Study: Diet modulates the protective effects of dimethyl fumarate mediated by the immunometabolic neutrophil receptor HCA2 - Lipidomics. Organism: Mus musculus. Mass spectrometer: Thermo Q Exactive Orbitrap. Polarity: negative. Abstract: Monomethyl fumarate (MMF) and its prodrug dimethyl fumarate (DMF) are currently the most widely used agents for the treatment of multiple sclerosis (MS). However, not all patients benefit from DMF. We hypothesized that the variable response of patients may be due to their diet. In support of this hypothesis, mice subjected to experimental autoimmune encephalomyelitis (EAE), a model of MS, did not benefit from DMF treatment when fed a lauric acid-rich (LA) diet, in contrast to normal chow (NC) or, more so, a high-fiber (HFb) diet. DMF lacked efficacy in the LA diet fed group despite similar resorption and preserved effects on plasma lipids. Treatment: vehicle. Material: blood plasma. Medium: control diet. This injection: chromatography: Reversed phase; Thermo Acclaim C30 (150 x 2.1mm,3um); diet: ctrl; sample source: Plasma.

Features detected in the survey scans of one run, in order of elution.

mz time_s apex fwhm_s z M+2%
1004.3205 289 8.7e4 9 1 -
441.0881 289 8.2e4 18 1 -
729.1794 289 5.7e4 7 1 46
1061.4008 289 5.7e4 8 - -
834.5512 289 5.3e4 18 1 -
1072.3066 289 5.3e4 15 - -
1161.6748 289 4.6e4 8 - -
893.1375 289 4.5e4 8 - -
994.2899 289 4.4e4 6 - -
496.9489 289 3.7e4 28 - -
933.5741 289 3.6e4 14 - -
700.9130 289 3.1e4 32 - -
702.5309 291 8.7e4 5 1 -
690.3975 291 4.1e4 7 - -
926.3023 291 3.1e4 7 - -
880.6176 293 1.0e5 8 1 -
405.1897 293 4.0e4 8 - -
958.5709 294 8.6e4 7 - -
639.4312 294 5.1e4 7 - -
832.5359 296 4.2e4 10 - -
760.5206 300 1.6e5 13 - -
344.0046 300 1.1e5 13 - -
1089.5725 301 6.9e5 8 1 -
523.2631 301 5.1e5 11 1 56
873.2291 301 4.5e5 11 - -
1157.5599 301 4.4e5 7 1 -
593.4791 301 4.3e5 16 1 -
832.2892 301 4.3e5 10 1 -
900.2771 301 2.5e5 10 - -
987.6209 301 2.3e5 11 1 -
595.2625 301 2.2e5 10 - -
968.2639 301 2.2e5 10 - -
591.2508 301 1.5e5 10 - -
731.2365 301 9.8e4 11 - -
805.2425 303 5.8e5 11 1 -
491.3198 303 4.6e5 10 1 -
1225.5471 303 3.2e5 7 - -
941.2168 303 3.2e5 11 - -
781.2801 303 1.8e5 10 - -
727.2264 303 1.4e5 11 - -
1077.1915 303 1.3e5 8 - -
819.2570 303 1.2e5 13 - -
751.2702 303 9.9e4 11 - -
1009.2050 305 2.1e5 11 - -
795.2148 305 1.3e5 11 - -
849.2688 305 1.1e5 11 - -
311.1683 305 1.0e5 13 - -
887.2472 305 9.6e4 11 - -
659.2379 307 1.0e5 11 - -
752.5147 309 3.2e5 8 - -
551.3590 309 1.7e5 8 - -
615.4611 309 9.4e4 7 - -
577.3746 310 6.8e4 11 - -
862.6068 311 3.2e5 8 1 24
540.3315 311 5.2e4 33 - -
738.8896 311 4.1e4 16 - -
772.9547 311 4.1e4 15 - -
466.9386 311 4.0e4 15 - -
597.9400 311 3.5e4 23 - -
564.3314 311 3.3e4 16 - -
951.5776 313 6.9e5 8 1 47
978.5965 313 2.3e5 10 1 -
1005.6318 313 9.4e4 10 - -
683.9335 313 7.0e4 30 - -
1029.5936 313 6.4e4 7 - -
366.9848 313 4.2e4 18 - -
646.8579 313 3.9e4 28 - -
569.3661 313 3.2e4 16 - -
722.5050 315 9.1e4 9 - -
882.6319 315 8.0e4 7 - -
550.3524 315 5.0e4 8 - -
858.5511 315 3.3e4 18 - -
452.9233 316 5.8e4 32 - -
508.3569 316 5.3e4 10 - -
520.3778 316 4.8e4 20 - -
510.8816 316 4.4e4 15 - -
378.1536 316 4.2e4 30 - -
580.3993 316 3.8e4 7 - -
467.3206 318 4.0e5 8 1 -
683.2837 318 1.1e5 9 - -
819.2581 318 7.5e4 9 - -
591.3912 318 7.3e4 8 - -
670.9020 318 3.9e4 30 - -
547.3082 320 3.2e5 9 1 -
564.2987 320 2.1e5 9 1 -
615.2959 320 1.3e5 9 - -
751.2706 320 9.8e4 9 - -
537.2795 320 7.7e4 9 - -
591.3348 320 7.7e4 9 1 -
610.4099 320 7.6e4 16 1 -
550.3883 320 6.8e4 13 - -
608.4307 320 6.0e4 10 - -
887.2469 320 5.8e4 10 - -
548.4096 320 5.3e4 12 - -
955.2343 320 4.1e4 9 - -
573.4530 320 3.9e4 16 - -
378.2416 320 3.4e4 20 - -
492.3467 323 2.6e5 8 1 -
522.3935 323 2.5e5 11 1 -
552.3677 323 6.2e4 10 - -
